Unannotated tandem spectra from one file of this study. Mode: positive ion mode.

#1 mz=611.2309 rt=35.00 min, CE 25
strong (>30%): 472.237
medium (5-30%): 178.228 428.246 456.208 426.231
weak (<5%): 570.206 490.246 395.893 598.275 462.891 406.659 196.764 146.882 193.886 600.892 365.025 523.502 324.945

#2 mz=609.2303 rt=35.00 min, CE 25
strong (>30%): 470.237
medium (5-30%): 488.248 415.322 178.227 397.311 471.240 568.204 164.895 379.299 87.044 543.253
weak (<5%): 517.758 494.029 440.674 603.377 127.876 53.938 322.075

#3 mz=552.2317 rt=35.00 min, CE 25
strong (>30%): 454.264 472.275 552.232
medium (5-30%): 511.204 493.194 495.292 229.965 421.134 80.948 199.133 262.987 232.928 542.217 404.911 316.365 382.137 141.002 413.168

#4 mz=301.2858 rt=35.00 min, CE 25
strong (>30%): 240.233
weak (<5%): 301.286

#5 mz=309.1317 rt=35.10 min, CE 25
strong (>30%): 309.132
weak (<5%): 286.933 244.866 257.877 262.876 90.977 155.975 268.923 84.960 141.959

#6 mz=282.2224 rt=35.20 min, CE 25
strong (>30%): 282.222
weak (<5%): 89.060 211.136 134.097

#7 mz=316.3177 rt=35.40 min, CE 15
strong (>30%): 316.318
weak (<5%): 215.970 106.086 203.110 70.945 306.925 271.863 215.959 218.059 96.854

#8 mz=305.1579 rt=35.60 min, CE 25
strong (>30%): 305.158
weak (<5%): 259.881 277.892 258.882 84.960 282.897 276.893

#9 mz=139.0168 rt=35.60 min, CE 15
strong (>30%): 56.965
medium (5-30%): 116.971 57.045 97.991 113.963
weak (<5%): 98.984 115.963 121.039 111.055

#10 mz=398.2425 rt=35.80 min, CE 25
strong (>30%): 398.242

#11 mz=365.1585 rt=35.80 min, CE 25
strong (>30%): 365.158
medium (5-30%): 341.800 232.929 342.829 342.799 214.918 80.948 206.930
weak (<5%): 260.711 336.912 319.866 359.934 127.946 133.002 154.945 65.070

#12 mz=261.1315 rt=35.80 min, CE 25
strong (>30%): 261.132

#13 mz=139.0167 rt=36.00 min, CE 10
strong (>30%): 56.965
medium (5-30%): 98.984 57.045 116.971 97.991 113.963
weak (<5%): 122.059 108.022 131.973 85.007 111.055 72.937

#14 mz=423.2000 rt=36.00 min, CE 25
strong (>30%): 423.200
weak (<5%): 269.910 178.227 292.926 376.808 250.939 382.150 80.948 241.914 312.217 52.040 223.934

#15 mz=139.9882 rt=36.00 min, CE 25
strong (>30%): 116.972 139.988
medium (5-30%): 57.935
weak (<5%): 56.965 130.988 98.962

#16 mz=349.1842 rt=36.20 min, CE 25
strong (>30%): 349.184
weak (<5%): 80.948

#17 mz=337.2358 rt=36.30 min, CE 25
strong (>30%): 337.236
weak (<5%): 127.037 308.901 272.867 249.852 178.227 129.053 273.846 250.851 218.905 290.890 267.863 232.928 84.960 314.928 246.900 200.894 309.901

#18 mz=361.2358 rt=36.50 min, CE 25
strong (>30%): 361.236
medium (5-30%): 232.929
weak (<5%): 90.977 214.918 320.902 80.948 82.945 338.909 293.940 118.914 95.892 295.293 313.231 250.023 58.080 51.990 95.965

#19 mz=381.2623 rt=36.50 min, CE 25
strong (>30%): 381.262
medium (5-30%): 171.063
weak (<5%): 232.928 80.948 173.079 178.225 335.189 136.048 182.198 334.904 210.028 52.925

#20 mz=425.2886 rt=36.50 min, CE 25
strong (>30%): 425.288
medium (5-30%): 215.090
weak (<5%): 251.899 80.948 232.928 214.918 315.313 321.239 66.099 220.934 131.964 144.161 372.380 264.173 365.190 146.929

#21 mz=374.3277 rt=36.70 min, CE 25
strong (>30%): 255.232
medium (5-30%): 374.327

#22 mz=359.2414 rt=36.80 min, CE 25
strong (>30%): 359.241

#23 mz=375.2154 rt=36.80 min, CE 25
strong (>30%): 375.215
medium (5-30%): 250.939 90.977
weak (<5%): 273.955 351.826 178.227 256.236 240.911 232.928 331.669 329.970 312.921 61.084 240.219 258.122 130.096 137.171 88.927

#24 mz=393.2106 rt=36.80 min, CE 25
strong (>30%): 393.211
weak (<5%): 232.928 214.918 80.948 90.977

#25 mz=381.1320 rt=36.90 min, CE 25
strong (>30%): 381.132
weak (<5%): 178.226 80.948 232.929 335.190 177.977 334.901 316.854 156.194 314.209 85.930 307.323 66.069

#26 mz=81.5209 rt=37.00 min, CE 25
strong (>30%): 56.965
medium (5-30%): 79.018
weak (<5%): 54.034

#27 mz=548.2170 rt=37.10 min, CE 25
strong (>30%): 461.184
medium (5-30%): 525.202 507.190 176.970 188.969 403.178 479.195 507.228 80.948 433.189 443.174 488.821
weak (<5%): 475.256 297.775 228.840 387.854 79.975 157.975

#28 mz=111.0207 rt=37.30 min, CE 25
strong (>30%): 100.012 88.005 111.021 97.010
medium (5-30%): 88.024 77.013 56.965 95.013 107.020
weak (<5%): 91.006 78.999 60.045

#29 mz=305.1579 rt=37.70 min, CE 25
strong (>30%): 305.158
weak (<5%): 259.881 277.892 282.897 258.882 84.960 281.898 276.893

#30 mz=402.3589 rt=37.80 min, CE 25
strong (>30%): 283.264 402.359

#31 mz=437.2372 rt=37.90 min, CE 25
strong (>30%): 437.237
medium (5-30%): 220.935 232.929 214.917
weak (<5%): 90.977 288.922 390.826 295.355 88.952 80.948 405.350 150.175 334.396 153.941 431.971 242.880 68.027 193.051

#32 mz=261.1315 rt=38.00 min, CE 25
strong (>30%): 261.131

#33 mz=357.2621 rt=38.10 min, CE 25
strong (>30%): 357.262
weak (<5%): 315.841 333.852 90.977 80.948

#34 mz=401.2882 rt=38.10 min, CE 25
strong (>30%): 401.288
medium (5-30%): 232.929
weak (<5%): 250.939 214.918 355.807 80.948 220.935 230.890 378.823 240.007 266.910 395.781 393.796 340.226 80.959 93.086 262.911 378.922

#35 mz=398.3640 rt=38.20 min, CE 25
strong (>30%): 309.280 398.364 357.148
medium (5-30%): 199.073
weak (<5%): 299.162 80.948 358.151 57.070 101.096 90.977 315.842

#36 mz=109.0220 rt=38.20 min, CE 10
strong (>30%): 86.006 87.004
medium (5-30%): 98.013 74.998 77.001 95.011 96.009 77.999 109.022 70.942 71.940 84.003
weak (<5%): 88.952 72.937 106.962 90.947 89.008 65.992

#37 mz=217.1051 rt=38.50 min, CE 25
strong (>30%): 217.105
weak (<5%): 152.939 175.955 170.950 193.966

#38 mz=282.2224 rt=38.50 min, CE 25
strong (>30%): 282.222
weak (<5%): 89.060 211.136 134.097 133.086 231.900

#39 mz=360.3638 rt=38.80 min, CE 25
strong (>30%): 360.363
medium (5-30%): 268.301 80.948 90.977 206.929
weak (<5%): 91.054 332.815 188.919 331.818 214.918 232.929 254.096 220.935 246.929 257.949 159.969 175.977 170.003

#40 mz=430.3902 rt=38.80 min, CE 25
strong (>30%): 311.295 430.390

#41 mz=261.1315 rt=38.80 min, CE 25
strong (>30%): 261.131

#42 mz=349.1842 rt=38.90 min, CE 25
strong (>30%): 349.184

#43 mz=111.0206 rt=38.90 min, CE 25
strong (>30%): 88.005 100.012 111.021
medium (5-30%): 78.999 91.006 97.010 95.013
weak (<5%): 98.962 56.965 77.013 68.008 101.013 79.018 107.020

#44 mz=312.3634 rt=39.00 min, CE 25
strong (>30%): 312.363
weak (<5%): 248.901 247.904 230.891 220.906 229.894 161.970 288.929 265.915 266.912 270.919 219.909

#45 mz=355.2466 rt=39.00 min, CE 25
strong (>30%): 355.246
medium (5-30%): 308.901
weak (<5%): 290.891 309.901 331.917

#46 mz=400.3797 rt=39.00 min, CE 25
strong (>30%): 311.295 400.379

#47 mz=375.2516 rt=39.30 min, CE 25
strong (>30%): 375.252
medium (5-30%): 90.977
weak (<5%): 333.815 351.826 80.948 232.929 220.907 214.918 311.941 258.141 247.107 198.945 267.828 232.072 274.314 335.356 370.818 309.374

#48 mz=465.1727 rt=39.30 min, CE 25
strong (>30%): 442.157 460.168 251.899
medium (5-30%): 437.150 465.173 269.910 233.888 424.146 442.193 252.897 260.107 90.977 250.902 460.204 80.948 261.115
weak (<5%): 419.146 401.224

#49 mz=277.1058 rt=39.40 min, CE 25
strong (>30%): 207.055 277.105 251.081 233.070 163.028 274.097 230.071
medium (5-30%): 271.874 181.039 204.055 176.954 84.960 231.175 253.863 153.937 248.081 259.115 225.066

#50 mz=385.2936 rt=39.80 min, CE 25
strong (>30%): 385.293
weak (<5%): 321.151 232.929 90.977 339.161

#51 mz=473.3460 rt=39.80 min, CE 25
strong (>30%): 473.346
weak (<5%): 213.932 282.905 369.125 80.948 234.886 243.992 450.873 387.279 273.802 128.164

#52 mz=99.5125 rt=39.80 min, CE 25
strong (>30%): 57.935 58.933
weak (<5%): 56.965 82.065

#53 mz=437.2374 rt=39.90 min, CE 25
strong (>30%): 437.237
medium (5-30%): 220.935 90.977
weak (<5%): 80.948 232.929 246.860 214.918 288.922 390.787 391.786 86.122 82.945 89.031 422.275 315.937 319.887 80.965 51.905

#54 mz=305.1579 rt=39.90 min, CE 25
strong (>30%): 305.158
weak (<5%): 259.881 258.883 84.960

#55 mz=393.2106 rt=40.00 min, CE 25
strong (>30%): 393.210
weak (<5%): 90.977 80.948

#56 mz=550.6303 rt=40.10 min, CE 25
strong (>30%): 550.630
weak (<5%): 104.039 315.695 216.273 500.011 481.896 58.087

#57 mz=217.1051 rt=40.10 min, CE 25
strong (>30%): 217.105
weak (<5%): 152.939 175.955 170.950 193.966

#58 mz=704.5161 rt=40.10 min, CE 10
strong (>30%): 563.498
medium (5-30%): 704.517
weak (<5%): 592.533

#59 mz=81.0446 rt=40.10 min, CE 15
strong (>30%): 54.034 81.045
medium (5-30%): 53.998

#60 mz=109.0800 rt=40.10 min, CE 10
strong (>30%): 87.004 86.006
medium (5-30%): 77.999 96.009 98.013 74.998 72.937 77.001
weak (<5%): 90.947 95.011 70.942 71.940 68.050 88.952

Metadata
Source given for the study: Homo sapiens
Study: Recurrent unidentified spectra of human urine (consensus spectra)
